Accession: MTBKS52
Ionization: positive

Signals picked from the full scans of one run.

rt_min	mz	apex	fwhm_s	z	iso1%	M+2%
1.92	142.052	1.8e1	5	-	-	-
1.92	276.000	9.3e0	5	-	-	-
1.95	462.264	4.0e1	4	-	-	-
1.95	133.110	3.5e1	3	-	-	-
1.95	206.110	7.1e0	4	-	-	-
1.99	311.128	2.9e1	4	-	-	-
2.00	219.139	4.6e1	3	-	-	-
2.00	187.119	7.1e0	3	-	-	-
2.00	307.083	4.4e1	3	-	-	-
2.00	128.955	3.0e1	14	-	-	-
2.04	276.150	1.3e1	5	-	-	-
2.05	474.226	2.5e1	2	-	-	-
2.05	116.072	2.5e1	8	-	-	-
2.05	127.042	7.1e0	4	-	-	-
2.05	381.087	7.1e0	7	-	-	-
2.05	137.049	2.8e1	3	-	-	-
2.05	484.123	7.1e0	3	-	-	-
2.06	322.094	1.4e1	5	-	-	-
2.07	148.068	1.4e1	4	-	-	-
2.08	253.125	1.0e1	7	-	-	-
2.09	113.969	3.9e1	6	-	-	-
2.11	117.935	1.0e1	3	-	-	-
2.11	104.112	8.6e0	5	-	-	-
2.11	114.973	1.4e1	5	-	-	-
2.11	137.062	7.1e0	4	-	-	-
2.12	130.049	1.2e1	8	-	-	-
2.12	201.135	1.1e1	3	-	-	-
2.12	111.020	1.0e1	5	-	-	-
2.13	251.111	2.2e1	3	-	-	-
2.13	111.024	1.3e1	8	-	-	-
2.14	268.113	4.4e1	4	-	-	-
2.14	291.094	1.9e1	4	-	-	-
2.14	127.044	1.3e1	2	-	-	-
2.14	123.047	1.2e1	3	-	-	-
2.14	159.967	7.1e0	5	-	-	-
2.15	141.963	5.0e1	16	-	-	-
2.16	129.108	1.1e1	4	-	-	-
2.17	114.055	8.1e0	6	-	-	-
2.18	481.119	3.6e1	4	-	-	-
2.18	145.052	1.7e1	5	-	-	-
2.19	166.091	9.1e0	3	-	-	-
2.19	104.108	6.6e0	11	-	-	-
2.20	268.103	1.6e1	11	-	-	-
2.22	113.968	3.8e1	18	-	-	-
2.22	115.969	1.0e1	5	-	-	-
2.22	102.093	6.1e0	7	-	-	-
2.24	361.175	9.3e0	4	-	-	-
2.25	275.117	2.2e1	4	-	-	-
2.25	127.040	8.1e0	3	-	-	-
2.28	141.961	3.8e1	16	-	-	-
2.28	209.050	2.7e1	4	-	-	-
2.28	539.139	2.4e1	4	-	-	-
2.29	111.018	1.1e1	3	-	-	-
2.30	303.157	2.2e1	4	-	-	-
2.30	141.060	9.1e0	5	-	-	-
2.31	128.955	3.5e1	14	-	-	-
2.31	109.030	1.8e1	4	-	-	-
2.31	227.107	6.1e0	5	-	-	-
2.32	388.223	3.4e1	4	-	-	-
2.32	110.018	7.1e0	6	-	-	-
2.33	127.044	8.3e0	3	-	-	-
2.35	186.967	2.1e1	3	-	-	-
2.36	215.145	2.6e1	10	-	-	-
2.36	271.085	1.6e1	3	-	-	-
2.37	162.031	8.1e0	4	-	-	-
2.38	111.025	1.8e1	13	-	-	-
2.38	179.051	1.5e1	5	-	-	-
2.40	112.021	6.1e0	4	-	-	-
2.41	535.147	3.1e1	3	-	-	-
2.42	328.209	3.9e1	3	-	-	-
2.43	186.963	2.3e1	4	-	-	-
2.44	130.970	3.3e1	37	-	-	-
2.44	169.050	2.3e1	3	-	-	-
2.45	389.206	1.6e1	4	-	-	-
2.45	248.133	1.2e1	3	-	-	-
2.46	343.209	1.4e1	4	-	-	-
2.47	115.971	1.0e1	6	-	-	-
2.47	120.086	9.1e0	4	-	-	-
2.48	186.961	1.8e1	8	-	-	-
2.48	338.101	1.7e1	4	-	-	-
2.48	102.094	6.1e0	5	-	-	-
2.49	389.243	9.7e0	2	-	-	-
2.49	219.968	3.2e1	3	-	-	-
2.49	452.178	2.4e1	8	-	-	-
2.49	180.089	8.1e0	3	-	-	-
2.50	304.157	1.5e1	3	-	-	-
2.54	149.064	3.3e1	4	-	-	-
2.55	446.250	7.1e0	2	-	-	-
2.56	141.960	3.2e1	3	-	-	-
2.57	745.389	4.1e1	5	-	-	-
2.58	398.155	3.1e1	5	-	-	-
2.59	400.154	7.3e0	4	-	-	-
2.60	288.207	2.4e1	4	-	-	-
2.60	128.953	2.8e1	11	-	-	-
2.63	186.959	1.5e1	3	-	-	-
2.63	614.558	9.1e0	4	-	-	-
2.64	113.966	4.4e1	13	-	-	-
2.64	169.051	3.9e1	3	-	-	-
2.64	155.035	3.9e1	3	-	-	-
2.64	386.134	2.2e1	3	-	-	-
2.65	141.962	3.7e1	9	-	-	-
2.65	227.112	2.3e1	6	-	-	-
2.65	137.022	1.7e1	3	-	-	-
2.65	157.139	1.5e1	3	-	-	-
2.66	249.132	4.3e1	2	-	-	-
2.66	382.174	3.0e1	4	-	-	-
2.66	116.073	7.1e0	4	-	-	-
2.67	165.058	2.7e1	5	-	-	-
2.67	128.957	2.3e1	3	-	-	-
2.67	145.934	8.1e0	5	-	-	-
2.68	251.081	9.3e0	5	-	-	-
2.69	111.021	1.5e1	4	-	-	-
2.70	186.959	2.0e1	4	-	-	-
2.72	173.135	3.8e1	3	-	-	-
2.72	112.090	6.1e0	6	-	-	-
2.73	102.097	7.1e0	7	-	-	-
2.76	102.013	6.8e0	6	-	-	-
2.77	113.969	4.4e1	8	-	-	-
2.77	516.242	2.3e1	5	-	-	-
2.77	120.081	8.1e0	6	-	-	-
2.77	228.139	7.1e0	4	-	-	-
2.78	242.157	3.0e1	3	-	-	-
2.80	332.184	8.1e0	6	-	-	-
2.82	115.964	8.1e0	5	-	-	-
2.82	102.019	6.1e0	4	-	-	-
2.83	111.021	1.1e1	3	-	-	-
2.84	526.039	1.9e1	4	-	-	-
2.86	132.105	4.2e1	3	-	-	-
2.86	155.075	1.0e1	4	-	-	-
2.86	157.143	1.0e1	3	-	-	-
2.88	114.974	1.5e1	5	-	-	-
2.88	145.934	9.5e0	4	-	-	-
2.90	130.969	3.4e1	15	-	-	-
2.90	363.168	3.1e1	2	-	-	-
2.90	288.192	1.1e1	4	-	-	-
2.90	114.971	8.1e0	5	-	-	-
2.90	591.281	7.1e0	4	-	-	-
2.91	186.966	1.9e1	5	-	-	-
2.91	158.012	1.6e1	4	-	-	-
2.91	110.021	1.1e1	4	-	-	-
2.91	111.985	1.0e1	3	-	-	-
2.93	229.155	2.9e1	4	-	-	-
2.93	111.024	1.6e1	6	-	-	-
2.93	335.119	4.9e1	4	-	-	-
2.93	135.105	4.6e1	3	-	-	-
2.93	186.961	2.1e1	4	-	-	-
2.93	330.212	1.1e1	5	-	-	-
2.94	158.007	1.5e1	6	-	-	-
2.96	145.064	8.1e0	3	-	-	-
2.97	115.964	6.5e0	5	-	-	-
2.98	128.956	3.3e1	15	-	-	-
2.98	115.968	7.1e0	7	-	-	-
2.99	186.956	1.8e1	3	-	-	-
2.99	704.195	7.1e0	4	-	-	-
3.00	113.967	4.4e1	29	-	-	-
3.01	141.964	3.6e1	24	-	-	-
3.01	146.063	2.7e1	2	-	-	-
3.01	111.019	1.8e1	5	-	-	-
3.02	128.953	3.3e1	9	-	-	-
3.04	155.003	7.3e0	5	-	-	-
3.06	757.198	1.3e1	3	1	38	-
3.07	182.979	8.1e0	5	-	-	-
3.09	272.112	1.4e1	4	-	-	-
3.10	112.957	6.1e0	5	-	-	-
3.11	116.075	1.8e1	3	-	-	-
3.11	157.090	1.1e1	3	-	-	-
3.11	130.008	7.1e0	6	-	-	-
3.12	100.508	6.1e0	4	-	-	-
3.14	130.970	3.8e1	7	-	-	-
3.14	111.023	2.1e1	15	-	-	-
3.14	230.166	1.8e1	5	-	-	-
3.15	700.162	3.5e1	5	-	-	-
3.15	145.935	1.2e1	4	-	-	-
3.15	110.017	9.1e0	7	-	-	-
3.18	130.064	1.6e1	4	-	-	-
3.18	158.009	1.3e1	7	-	-	-
3.18	116.070	1.1e1	8	-	-	-
3.18	100.506	6.1e0	5	-	-	-
3.19	223.111	3.6e1	2	-	-	-
3.20	206.107	5.0e1	4	-	-	-
3.20	209.098	2.5e1	4	-	-	-
3.20	190.086	2.2e1	3	-	-	-
3.20	115.966	1.2e1	4	-	-	-
3.21	443.029	3.4e1	3	-	-	-
3.21	420.153	3.4e1	4	-	-	-
3.21	165.056	2.3e1	3	-	-	-
3.21	159.964	8.1e0	5	-	-	-
3.22	249.076	4.3e1	2	-	-	-
3.22	295.171	2.7e1	3	-	-	-
3.22	442.032	1.2e1	3	-	-	-
3.24	267.141	4.7e1	3	-	-	-
3.24	174.095	6.1e0	5	-	-	-
3.26	167.072	1.0e1	5	-	-	-
3.26	111.989	9.1e0	4	-	-	-
3.28	113.968	4.8e1	13	-	-	-
3.28	186.966	2.9e1	7	-	-	-
3.29	360.230	1.6e1	4	-	-	-
3.31	175.100	7.1e0	4	-	-	-
3.31	115.971	1.0e1	6	-	-	-
3.31	641.161	7.1e0	3	-	-	-
3.31	222.119	7.1e0	6	-	-	-
3.31	188.066	6.5e0	6	-	-	-
3.32	625.146	1.7e1	3	-	-	-
3.33	261.151	4.7e1	2	-	-	-
3.34	604.178	1.7e1	3	-	-	-
3.37	581.156	2.8e1	4	-	-	-
3.37	145.094	1.5e1	4	-	-	-
3.37	916.253	2.9e1	2	-	-	-
3.37	114.974	1.1e1	4	-	-	-
3.38	435.184	1.4e1	3	-	-	-
3.38	100.512	1.1e1	5	-	-	-
3.39	551.927	3.0e1	3	-	-	-
3.39	142.969	8.1e0	3	-	-	-
3.40	569.135	1.4e1	5	-	-	-
3.40	600.160	1.4e1	3	-	-	-
3.40	102.092	7.1e0	4	-	-	-
3.40	156.966	7.1e0	2	-	-	-
3.40	307.094	6.1e0	5	-	-	-
3.41	130.969	3.6e1	18	-	-	-
3.42	158.008	1.5e1	9	-	-	-
3.42	128.955	3.9e1	16	-	-	-
3.44	503.213	2.8e1	3	-	-	-
3.44	115.971	1.1e1	3	-	-	-
3.44	112.965	8.1e0	3	-	-	-
3.45	423.220	1.3e1	3	-	-	-
3.46	788.243	5.0e1	3	-	-	-
3.47	148.057	7.1e0	7	-	-	-
3.48	583.169	3.5e1	2	-	-	-
3.48	436.196	1.7e1	5	-	-	-
3.48	116.071	7.1e0	10	-	-	-
3.48	581.145	7.1e0	5	-	-	-
3.50	113.968	4.5e1	7	-	-	-
3.50	141.963	4.2e1	31	-	-	-
3.53	111.024	1.8e1	6	-	-	-
3.54	743.210	5.0e1	3	-	-	-
3.54	127.076	4.3e1	3	-	-	-
3.54	379.077	2.5e1	2	-	-	-
3.54	115.966	1.0e1	8	-	-	-
3.55	594.805	2.3e1	2	-	-	-
3.55	233.988	1.9e1	2	-	-	-
3.56	159.967	7.1e0	6	-	-	-
3.56	112.017	6.1e0	3	-	-	-
3.58	147.054	1.6e1	2	-	-	-
3.58	296.136	9.2e0	3	-	-	-
3.59	128.958	3.3e1	7	-	-	-
3.59	245.195	2.0e1	3	-	-	-
3.59	1216.224	3.4e1	3	-	-	-
3.59	597.149	2.6e1	3	-	-	-
3.59	1795.357	2.4e1	2	-	-	-
3.59	1273.225	9.1e0	3	-	-	-
3.61	603.149	3.8e1	4	-	-	-
3.63	100.510	7.1e0	4	-	-	-
3.64	436.181	3.8e1	12	-	-	-
3.64	111.984	9.1e0	3	-	-	-
3.64	116.069	7.3e0	4	-	-	-
3.65	295.173	4.7e1	3	-	-	-
3.65	727.211	3.3e1	3	-	-	-
3.68	130.971	3.6e1	4	-	-	-
3.70	263.142	2.9e1	5	-	-	-
3.70	616.279	1.5e1	4	-	-	-
3.70	655.193	4.1e1	2	-	-	-
3.70	406.177	3.9e1	3	-	-	-
3.70	148.055	6.1e0	3	-	-	-
3.72	744.231	1.6e1	3	-	-	-
3.72	112.016	1.2e1	5	-	-	-
3.73	159.971	7.1e0	5	-	-	-
3.74	128.957	3.5e1	12	-	-	-
3.74	667.859	1.4e1	4	-	-	-
3.74	169.981	9.1e0	4	-	-	-
3.75	154.992	9.1e0	8	-	-	-
3.75	130.970	3.7e1	8	-	-	-
3.75	114.972	8.9e0	6	-	-	-
3.75	171.990	8.1e0	4	-	-	-
3.76	128.952	2.9e1	4	-	-	-
3.76	171.993	8.1e0	5	-	-	-
3.76	102.014	6.1e0	4	-	-	-
3.77	407.175	2.9e1	5	-	-	-
3.78	743.212	3.0e1	4	-	-	-
3.79	561.267	8.1e0	5	-	-	-
3.80	683.079	6.5e0	6	-	-	-
3.81	1214.225	4.3e1	3	-	-	-
3.81	607.609	3.6e1	5	-	-	-
3.81	615.154	1.8e1	3	-	-	-
3.81	319.212	1.0e1	3	-	-	-
3.82	207.068	2.3e1	3	-	-	-
3.83	141.967	2.3e1	6	-	-	-
3.83	158.006	8.5e0	3	-	-	-
3.84	318.038	1.4e1	2	-	-	-
3.85	635.078	5.0e1	3	-	-	-
3.85	1215.220	5.0e1	4	-	-	-
3.85	338.558	2.4e1	5	-	-	-
3.86	1741.469	4.8e1	3	1	66	-
3.86	614.146	4.4e1	3	-	-	-
3.86	636.097	1.5e1	5	-	-	-
3.86	581.864	1.4e1	3	-	-	-
3.86	600.621	2.3e1	3	-	-	-
3.86	432.283	1.6e1	3	-	-	-
3.86	225.150	1.4e1	3	-	-	-
3.86	594.147	9.3e0	4	-	-	-
3.87	423.184	3.2e1	3	-	-	-
3.87	100.509	6.1e0	4	-	-	-
3.88	549.157	2.2e1	3	-	-	-
3.88	592.627	1.8e1	4	-	-	-
3.91	442.130	1.2e1	3	-	-	-
3.92	611.529	4.6e1	2	-	-	-
3.92	611.411	3.9e1	3	-	-	-
3.92	1243.319	2.8e1	3	-	-	-
3.92	451.136	2.7e1	5	-	-	-
3.92	628.156	2.0e1	4	-	-	-
3.92	371.194	1.0e1	5	-	-	-
3.93	663.084	2.0e1	4	-	-	-
3.93	617.589	1.3e1	3	-	-	-
3.94	633.148	5.2e1	3	-	-	-
3.95	787.215	4.3e1	3	-	-	-
3.96	681.151	1.1e1	5	-	-	-
3.97	130.975	3.5e1	8	-	-	-
3.98	110.019	6.1e0	4	-	-	-
3.99	111.021	2.3e1	14	-	-	-
3.99	112.019	1.1e1	6	-	-	-
4.00	635.310	3.1e1	5	-	-	-
4.00	765.364	2.9e1	3	-	-	-
4.03	158.004	1.6e1	5	-	-	-
4.03	128.953	3.4e1	14	-	-	-
4.03	660.826	2.7e1	3	-	-	-
4.03	155.076	2.1e1	3	-	-	-
4.03	112.961	6.4e0	3	-	-	-
4.04	434.129	1.8e1	5	-	-	-
4.05	452.234	5.2e1	3	-	-	-
4.06	957.147	4.5e1	3	-	-	-
4.07	596.170	2.8e1	2	-	-	-
4.07	1294.190	2.7e1	4	-	-	-
4.07	782.120	9.1e0	3	-	-	-
4.08	342.093	3.1e1	5	-	-	-
4.08	581.149	4.1e1	3	-	-	-
4.08	613.177	2.0e1	5	-	-	-
4.11	322.183	5.3e1	4	-	-	-
4.11	465.112	3.0e1	3	-	-	-
4.11	549.040	1.2e1	4	-	-	-
4.11	158.007	9.1e0	5	-	-	-
4.11	313.089	8.1e0	4	-	-	-
4.13	503.052	1.5e1	3	-	-	-
4.14	603.118	3.3e1	5	-	-	-
4.14	141.058	1.6e1	3	-	-	-
4.14	469.131	8.1e0	7	-	-	-
4.15	592.613	3.9e1	3	-	-	-
4.15	1131.320	3.4e1	3	-	-	-
4.15	1747.373	3.3e1	2	-	-	-
4.15	616.067	8.1e0	4	-	-	-
4.16	587.144	4.5e1	4	-	-	-
4.16	664.080	3.9e1	4	-	-	-
4.16	303.147	2.9e1	3	-	-	-
4.17	665.092	2.8e1	4	-	-	-
4.19	563.205	2.2e1	3	-	-	-
4.19	523.244	7.6e0	5	-	-	-
4.19	612.157	3.0e1	4	-	-	-
4.19	636.217	1.3e1	5	-	-	-
4.19	389.182	8.1e0	3	-	-	-
4.20	110.017	9.1e0	5	-	-	-
4.21	113.968	4.4e1	19	-	-	-
4.21	111.021	2.5e1	8	-	-	-
4.22	130.970	3.3e1	3	-	-	-
4.22	128.957	3.2e1	8	-	-	-
4.22	111.989	1.3e1	5	-	-	-
4.23	141.961	2.7e1	10	-	-	-
4.24	332.124	3.7e1	2	-	-	-
4.24	592.268	2.1e1	2	-	-	-
4.24	758.246	2.0e1	5	-	-	-
4.24	168.071	2.6e1	3	-	-	-
4.24	129.131	8.4e0	3	-	-	-
4.27	1212.311	3.1e1	4	-	-	-
4.27	600.207	2.6e1	4	-	-	-
4.27	1241.266	1.4e1	4	-	-	-
4.27	648.602	1.1e1	3	-	-	-
4.27	1842.426	9.1e0	3	-	-	-
4.28	652.107	1.9e1	4	-	-	-
4.29	1214.305	1.9e1	3	-	-	-
4.30	636.246	4.9e1	3	-	-	-
4.30	1211.332	4.9e1	4	-	-	-
4.30	633.132	3.5e1	5	-	-	-
4.30	618.171	1.9e1	4	-	-	-
4.30	527.058	6.1e0	4	-	-	-
4.31	111.982	1.0e1	6	-	-	-
4.31	945.185	1.0e1	4	-	-	-
4.32	666.220	4.2e1	3	-	-	-
4.32	577.163	3.9e1	3	-	-	-
4.32	918.397	2.7e1	3	-	-	-
4.33	130.967	4.3e1	5	-	-	-
4.33	141.963	2.4e1	5	-	-	-
4.33	359.230	1.4e1	4	-	-	-
4.33	169.982	1.1e1	5	-	-	-
4.33	110.018	9.1e0	5	-	-	-
4.33	145.935	8.1e0	6	-	-	-
4.33	130.010	8.1e0	3	-	-	-
4.35	113.966	3.8e1	6	-	-	-
4.35	359.241	1.2e1	4	-	-	-
4.35	128.956	3.8e1	5	-	-	-
4.35	579.176	3.3e1	4	-	-	-
4.35	130.972	3.1e1	4	-	-	-
4.37	518.224	5.2e1	4	-	-	-
4.37	799.157	1.9e1	2	-	-	-
